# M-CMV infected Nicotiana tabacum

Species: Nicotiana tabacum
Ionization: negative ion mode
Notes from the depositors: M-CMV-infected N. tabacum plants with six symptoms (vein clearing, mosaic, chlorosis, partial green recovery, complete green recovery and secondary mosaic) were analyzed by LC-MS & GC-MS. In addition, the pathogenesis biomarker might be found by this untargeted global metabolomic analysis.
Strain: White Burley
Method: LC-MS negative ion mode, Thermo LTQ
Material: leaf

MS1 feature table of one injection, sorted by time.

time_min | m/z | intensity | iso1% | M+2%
6.41 | 146.0 | 5.4e3 | - | -
6.41 | 195.1 | 6.5e2 | - | -
6.42 | 104.1 | 2.4e3 | - | -
6.42 | 130.1 | 1.8e3 | - | -
6.42 | 162.1 | 1.7e3 | - | -
6.42 | 208.1 | 5.3e2 | - | -
6.43 | 164.1 | 4.3e3 | - | -
6.43 | 103.0 | 3.7e3 | - | -
6.43 | 82.1 | 7.0e2 | - | -
6.45 | 206.9 | 1.7e3 | - | -
6.45 | 236.3 | 1.4e3 | - | -
6.45 | 258.7 | 7.2e2 | 25 | -
6.46 | 250.4 | 1.6e3 | - | -
6.47 | 170.1 | 1.4e3 | - | -
6.47 | 299.2 | 5.7e2 | - | -
6.48 | 282.5 | 7.1e2 | - | -
6.48 | 314.9 | 7.0e2 | - | -
6.49 | 96.2 | 2.7e3 | - | -
6.50 | 108.1 | 7.2e2 | - | -
6.51 | 90.3 | 2.9e3 | - | -
6.51 | 160.3 | 2.1e3 | - | -
6.51 | 236.9 | 1.6e3 | - | -
6.51 | 222.2 | 9.6e2 | - | -
6.51 | 312.8 | 5.6e2 | - | -
6.53 | 372.8 | 1.0e3 | - | -
6.53 | 82.6 | 1.2e3 | - | -
6.54 | 250.9 | 9.6e2 | - | -
6.55 | 210.1 | 5.3e2 | - | -
6.57 | 192.9 | 1.8e3 | - | -
6.58 | 88.3 | 3.9e3 | - | -
6.58 | 156.1 | 8.3e2 | - | -
6.59 | 142.1 | 9.6e2 | - | -
6.67 | 178.3 | 1.7e3 | - | -
6.73 | 96.2 | 1.8e3 | - | -
6.74 | 192.1 | 5.7e2 | - | -
6.81 | 278.9 | 6.1e2 | - | -
6.83 | 222.0 | 7.7e2 | - | -
6.87 | 257.1 | 5.6e2 | - | -
7.24 | 111.3 | 2.0e3 | - | -
7.25 | 222.0 | 5.4e2 | - | -
